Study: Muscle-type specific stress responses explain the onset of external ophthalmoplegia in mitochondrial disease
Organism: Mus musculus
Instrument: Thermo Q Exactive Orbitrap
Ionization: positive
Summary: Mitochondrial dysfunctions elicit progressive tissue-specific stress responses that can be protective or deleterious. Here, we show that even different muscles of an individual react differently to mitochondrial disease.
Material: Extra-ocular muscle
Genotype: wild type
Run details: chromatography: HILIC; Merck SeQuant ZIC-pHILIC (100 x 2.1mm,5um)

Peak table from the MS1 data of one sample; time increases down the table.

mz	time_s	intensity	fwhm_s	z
264.108	235	1.2e5	24	-
117.102	235	1.2e5	23	-
163.075	235	1.1e5	23	-
149.100	235	1.1e5	16	-
249.064	236	4.6e5	17	-
197.173	236	1.5e5	17	-
243.123	236	1.2e5	13	-
69.047	237	4.5e5	8	-
69.047	237	2.5e5	6	-
299.258	237	1.4e5	9	-
69.060	237	1.2e5	12	-
279.159	237	1.2e5	13	-
277.095	237	1.0e5	15	-
229.143	237	9.7e4	12	-
112.087	237	9.5e4	15	-
138.066	238	1.7e6	27	-
144.982	238	1.4e6	7	-
193.134	238	3.4e5	12	-
73.065	238	1.5e5	20	-
206.139	238	1.4e5	23	-
123.080	238	1.2e5	7	-
154.050	238	1.0e5	5	-
70.048	239	1.4e6	16	-
204.196	239	3.2e5	27	-
313.176	239	1.8e5	20	-
140.143	239	1.2e5	19	-
247.204	239	1.1e5	16	-
275.186	239	1.0e5	8	-
146.980	241	7.3e5	8	-
248.222	241	4.5e5	38	-
404.243	241	2.9e5	7	-
264.124	241	1.5e5	12	-
239.139	242	1.2e6	27	-
268.264	242	4.5e5	6	-
244.263	242	3.8e5	9	-
190.180	242	3.3e5	5	-
531.295	243	1.3e6	5	-
202.210	243	1.1e6	12	-
439.329	243	1.0e6	6	-
202.201	243	9.0e5	9	-
402.212	243	7.1e5	7	-
202.146	243	6.5e5	5	-
202.216	243	5.8e5	8	-
128.107	243	4.5e5	14	-
59.049	243	2.2e5	6	-
189.123	244	2.2e6	6	-
253.128	244	2.2e6	6	-
298.097	244	2.0e6	6	-
170.118	244	2.0e6	5	-
148.043	244	2.0e6	5	-
297.109	244	2.0e6	6	-
188.128	244	1.7e6	6	-
215.139	244	1.6e6	5	-
210.089	244	1.5e6	5	-
190.107	244	1.5e6	5	-
203.139	244	1.5e6	5	-
223.117	244	1.4e6	42	-
233.150	244	1.3e6	5	-
511.351	244	1.2e6	5	-
239.106	244	1.0e6	6	-
180.077	244	8.3e5	6	-
315.120	244	8.0e5	5	-
182.154	244	7.6e5	6	-
146.117	244	7.4e5	9	-
136.039	244	6.3e5	7	-
297.154	244	6.2e5	7	-
58.065	244	5.5e5	7	-
288.217	244	4.7e5	6	-
403.218	244	4.6e5	5	-
326.378	244	4.6e5	9	-
206.085	244	4.3e5	5	-
381.384	244	3.2e5	10	-
260.185	245	1.8e6	7	-
57.070	245	1.7e6	7	-
219.134	245	1.6e6	8	-
186.149	245	1.6e6	6	-
80.049	245	6.7e5	7	-
157.097	245	6.5e5	6	-
201.873	245	6.5e5	8	-
201.951	245	5.3e5	10	-
57.069	245	4.7e5	12	-
124.087	245	4.6e5	30	-
79.041	245	3.9e5	5	-
202.486	246	1.0e6	7	-
319.259	246	9.5e5	7	-
131.082	246	7.1e5	8	-
260.160	246	6.9e5	21	-
202.410	246	5.8e5	8	-
321.166	246	4.9e5	8	-
71.049	246	4.4e5	12	-
385.226	246	4.3e5	12	-
62.059	246	4.2e5	10	-
123.062	246	3.9e5	14	-
91.668	246	3.0e5	6	-
139.050	247	2.0e6	6	-
202.102	247	1.7e6	8	-
198.112	247	6.0e5	9	-
298.347	247	5.5e5	10	-
269.161	247	3.2e5	13	-
277.139	249	1.9e6	7	-
97.040	249	3.9e5	3	-
199.004	250	1.0e6	7	-
124.076	250	5.8e5	13	-
201.002	250	5.1e5	6	-
173.991	251	5.3e5	8	-
297.144	251	5.0e5	8	-
178.159	251	3.2e5	7	-
210.105	251	2.8e5	6	-
321.121	251	1.9e5	8	-
171.993	252	1.1e6	7	-
148.133	252	9.3e5	26	-
316.212	252	9.1e5	17	-
101.071	252	2.0e5	12	-
194.139	252	2.0e5	5	-
138.061	253	6.2e5	12	-
136.062	253	5.3e5	14	-
160.108	253	5.2e5	6	-
158.118	253	4.9e5	14	-
166.061	253	4.6e5	7	-
244.263	253	4.3e5	15	-
361.197	253	2.7e5	10	-
188.128	253	2.4e5	3	-
59.061	254	1.4e6	7	-
140.082	254	6.3e5	5	-
194.117	254	5.1e5	17	-
79.041	254	4.9e5	13	-
149.071	254	4.2e5	8	-
183.042	254	4.1e5	9	-
167.074	254	3.7e5	10	-
168.066	254	3.7e5	12	-
73.040	254	2.2e5	6	-
216.123	254	2.0e5	14	-
302.136	254	1.9e5	12	-
120.090	254	1.1e5	30	-
169.061	256	2.1e6	12	-
123.052	256	1.4e6	5	-
139.063	256	1.3e6	12	-
126.055	256	6.3e5	8	-
208.064	256	5.3e5	12	-
312.362	256	5.0e5	24	-
123.051	256	4.9e5	6	-
187.108	256	3.6e5	10	-
221.055	256	2.9e5	7	-
200.128	256	2.6e5	17	-
205.143	256	2.6e5	76	-
236.103	256	2.5e5	12	-
182.081	256	2.1e5	43	-
318.191	256	1.9e5	15	-
384.214	256	1.8e5	19	-
131.162	256	1.7e5	13	-
146.027	256	1.5e5	12	-
187.071	256	1.4e5	9	-
140.107	256	1.4e5	7	-
174.112	257	1.0e6	10	-
100.076	257	7.4e5	82	-
140.082	257	6.2e5	7	-
123.059	257	4.9e5	7	-
192.069	257	4.7e5	9	-
139.075	257	4.3e5	13	-
123.061	257	3.7e5	8	-
131.070	257	2.3e5	16	-
140.143	257	2.3e5	16	-
78.034	257	1.6e5	6	-
150.066	257	1.5e5	15	-
279.159	257	1.4e5	39	-
119.060	257	1.4e5	12	-
191.091	257	1.3e5	13	-
264.124	257	1.2e5	16	-
156.102	258	1.1e6	10	-
116.107	258	9.8e5	21	-
212.103	258	4.8e5	16	-
157.086	258	3.4e5	15	-
219.215	258	3.0e5	21	-
146.081	258	2.9e5	71	-
170.081	258	2.2e5	15	-
97.076	258	1.8e5	12	-
215.102	258	1.8e5	9	-
166.097	258	1.6e5	8	-
185.117	258	1.6e5	34	-
126.091	258	1.6e5	9	-
210.097	258	1.4e5	7	-
209.128	258	1.2e5	10	-
122.027	258	1.2e5	5	-
185.081	258	1.0e5	14	-
393.115	259	8.7e5	10	-
72.081	259	5.5e5	51	-
174.149	259	5.1e5	15	-
123.060	259	5.0e5	6	-
149.117	259	3.9e5	77	-
168.102	259	2.8e5	27	-
187.096	259	2.2e5	15	-
122.024	259	1.8e5	6	-
199.108	259	1.5e5	16	-
203.091	259	1.5e5	33	-
290.160	259	1.5e5	11	-
99.044	259	1.3e5	14	-
192.123	259	1.2e5	13	-
56.013	259	1.2e5	86	-
169.122	259	1.2e5	14	-
355.159	260	1.5e6	12	1
